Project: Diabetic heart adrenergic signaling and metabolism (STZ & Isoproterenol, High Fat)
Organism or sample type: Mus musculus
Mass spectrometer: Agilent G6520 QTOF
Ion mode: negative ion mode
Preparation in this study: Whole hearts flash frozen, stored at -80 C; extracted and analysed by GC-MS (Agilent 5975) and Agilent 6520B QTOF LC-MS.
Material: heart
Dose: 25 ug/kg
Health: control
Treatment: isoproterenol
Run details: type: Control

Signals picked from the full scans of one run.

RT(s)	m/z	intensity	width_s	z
186	494.223	1.9e3	15	-
186	318.966	1.8e3	8	-
186	912.504	1.6e3	17	1
186	407.139	1.0e3	31	-
186	354.187	1.0e3	8	-
186	451.259	1.0e3	10	-
186	485.258	9.3e2	10	-
186	596.201	9.1e2	12	-
187	285.095	3.5e3	6	-
187	494.301	2.9e3	20	-
187	539.246	2.5e3	13	-
188	349.189	3.2e3	9	1
189	163.051	3.0e3	48	-
189	248.960	1.0e3	31	-
189	646.584	9.8e2	45	-
189	602.282	9.2e2	45	-
189	583.239	9.1e2	6	-
189	479.153	8.4e2	7	-
189	288.148	8.3e2	23	-
189	826.469	7.9e2	19	-
190	657.551	1.6e3	18	-
190	367.211	7.9e2	8	-
191	289.126	2.1e3	28	-
191	914.506	1.1e3	16	-
192	269.040	1.4e3	33	-
192	60.988	1.4e3	23	-
192	778.516	8.7e2	12	-
192	309.265	8.4e2	7	-
193	287.146	4.2e3	39	-
193	824.525	1.8e3	22	-
193	443.109	1.7e3	29	1
194	268.969	3.6e3	10	-
194	168.055	2.6e3	36	-
194	848.565	2.4e3	90	-
194	263.102	2.2e3	32	-
194	836.508	1.8e3	25	1
194	716.495	9.5e2	62	-
194	556.275	8.3e2	16	-
195	815.467	3.0e3	11	1
195	502.267	1.2e3	10	1
